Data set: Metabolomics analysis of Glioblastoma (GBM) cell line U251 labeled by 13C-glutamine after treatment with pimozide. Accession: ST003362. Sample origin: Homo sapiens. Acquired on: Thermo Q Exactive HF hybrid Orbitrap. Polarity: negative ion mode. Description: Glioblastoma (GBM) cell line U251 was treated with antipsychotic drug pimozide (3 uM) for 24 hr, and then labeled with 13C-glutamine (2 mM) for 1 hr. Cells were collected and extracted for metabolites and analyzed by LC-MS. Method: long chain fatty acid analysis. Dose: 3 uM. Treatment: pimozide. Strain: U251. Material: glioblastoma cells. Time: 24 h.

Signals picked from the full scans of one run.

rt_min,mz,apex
5.36,560.144,1.2e5
5.37,402.008,1.6e5
5.37,212.658,1.3e5
5.37,292.989,1.1e5
5.38,478.193,1.9e5
5.38,251.096,5.4e5
5.38,608.319,1.4e5
5.39,271.192,1.0e5
5.41,574.190,1.3e5
5.42,212.654,1.1e5
5.42,291.091,9.9e4
5.43,625.118,1.2e5
5.43,264.992,1.0e5
5.44,624.121,3.2e5
5.45,508.202,1.2e5
5.46,538.243,1.5e5
5.46,524.225,3.5e5
5.46,281.143,2.5e5
5.47,279.127,2.5e5
5.47,513.196,1.9e5
5.47,519.222,5.2e5
5.47,233.113,3.7e5
5.47,237.113,2.8e5
5.48,512.191,5.7e5
5.48,520.223,1.8e5
5.48,329.177,1.5e5
5.48,287.186,1.1e5
5.48,336.994,9.0e4
5.48,514.188,2.0e5
5.48,686.311,1.7e5
5.48,255.026,1.2e5
5.48,333.019,1.1e5
5.48,244.042,1.2e5
5.49,262.993,1.3e5
5.50,305.023,1.6e5
5.51,431.228,5.7e5
5.51,212.658,1.3e5
5.52,285.135,4.3e5
5.52,574.192,2.2e5
5.52,538.245,1.3e5
5.53,187.134,5.1e5
5.53,198.906,1.0e5
5.55,227.166,1.4e5
5.56,215.165,2.4e5
5.56,257.139,1.1e5
5.56,181.160,1.0e5
5.57,251.129,4.5e5
5.57,207.140,2.7e5
5.57,268.984,1.3e5
5.58,313.148,1.2e5
5.58,215.129,1.3e5
5.58,498.192,1.1e5
5.58,311.151,1.1e5
5.59,291.007,2.2e5
5.59,320.998,9.2e4
5.59,286.996,1.1e5
5.60,387.027,9.7e4
5.61,623.118,2.4e5
5.61,212.659,1.1e5
5.61,464.233,1.1e5
5.61,269.086,3.8e5
5.62,540.407,2.3e5
5.62,299.187,2.9e5
5.63,212.653,9.9e4
5.63,463.014,1.0e5
5.64,297.170,1.2e5
5.65,237.150,1.2e5
5.66,301.166,1.9e5
5.66,193.087,5.2e5
5.66,211.134,1.5e5
5.66,283.119,1.1e5
5.67,247.001,1.4e5
5.67,333.019,1.1e5
5.68,292.989,8.9e4
5.68,225.150,5.7e5
5.68,199.134,3.4e5
5.68,231.160,1.3e5
5.68,497.202,1.0e5
5.68,269.140,3.1e5
5.68,329.162,2.8e5
5.68,295.155,1.1e5
5.68,212.659,1.4e5
5.70,341.005,2.3e5
5.70,311.151,1.1e5
5.70,463.014,9.6e4
5.70,281.143,3.3e5
5.71,256.192,1.9e5
5.71,243.160,1.7e5
5.71,279.127,3.2e5
5.71,320.998,8.8e4
5.72,464.234,1.2e5
5.72,337.030,1.4e5
5.73,235.002,1.0e5
5.73,301.011,1.0e5
5.73,273.134,9.8e4
5.74,341.196,1.0e5
5.74,549.244,1.0e5
5.74,227.129,2.4e5
5.75,479.223,1.6e5
5.75,212.654,1.3e5
5.75,254.148,1.7e5
5.75,623.117,1.2e5
5.76,209.155,2.4e5
5.76,194.989,1.2e5
5.76,537.393,9.2e4
5.77,373.271,6.4e5
5.77,259.001,2.1e5
5.77,212.657,1.4e5
5.77,249.116,1.3e5
5.77,359.257,2.7e5
5.78,226.995,1.5e5
5.78,374.275,1.3e5
5.78,375.028,1.1e5
5.79,549.236,1.1e5
5.79,550.106,1.0e5
5.79,311.150,6.2e5
5.80,549.099,2.7e5
5.80,383.014,1.1e5
5.80,373.033,2.0e5
5.80,197.155,4.7e5
5.81,242.148,2.7e5
5.81,265.111,9.8e4
5.81,555.414,1.5e5
5.81,285.135,1.3e5
5.81,319.215,2.2e5
5.81,569.427,9.6e4
5.82,326.246,4.1e5
5.82,327.182,1.2e5
5.82,545.381,1.1e5
5.82,454.239,1.1e5
5.82,346.234,2.0e5
5.83,345.265,2.3e5
5.83,369.000,9.5e4
5.83,283.240,3.2e5
5.84,397.233,3.6e5
5.85,321.018,9.3e4
5.88,283.155,2.1e5
5.88,337.132,1.2e5
5.88,369.036,1.1e5
5.90,483.225,1.3e5
5.90,317.106,1.2e5
5.90,223.134,3.0e5
5.90,326.989,1.0e5
5.90,297.170,9.4e4
5.90,271.192,1.0e5
5.91,186.114,1.4e5
5.91,201.077,1.0e5
5.92,385.187,1.1e5
5.92,351.009,1.4e5
5.93,271.155,1.2e5
5.93,283.001,9.6e4
5.94,211.036,8.8e4
5.95,339.145,1.4e5
5.95,285.126,4.5e5
5.95,215.093,1.1e5
5.96,315.182,1.1e5
5.97,358.195,1.0e5
5.97,355.021,2.2e5
5.97,286.130,9.0e4
5.98,425.303,1.3e5
5.98,289.010,1.1e5
5.98,351.146,9.6e4
5.98,357.192,5.1e5
5.98,566.249,2.5e5
5.98,269.140,1.6e5
5.98,283.119,1.0e5
5.98,428.232,2.6e5
5.98,284.998,1.1e5
5.99,254.148,2.2e5
5.99,539.211,1.7e5
5.99,223.001,1.1e5
5.99,223.020,9.8e4
6.00,219.103,4.3e5
6.00,313.165,1.0e5
6.00,201.150,2.8e5
6.00,558.218,1.6e5
6.00,538.243,1.2e5
6.01,279.127,3.9e5
6.01,567.250,9.8e4
6.02,243.160,1.0e5
6.03,327.146,1.5e5
6.03,225.150,1.2e5
6.04,284.114,9.5e4
6.04,339.008,1.1e5
6.05,263.131,1.0e5
6.06,387.028,1.5e5
6.06,224.998,8.8e4
6.06,411.234,1.2e5
6.06,311.186,9.7e4
6.08,652.348,9.3e4
6.08,267.008,9.9e4
6.09,281.143,3.4e5
6.10,255.160,8.8e4
6.11,419.032,8.7e4
6.11,245.003,8.9e4
6.12,544.203,1.0e5
6.12,319.002,9.8e4
6.13,285.170,9.4e4
6.14,187.098,2.0e5
6.16,237.150,3.6e5
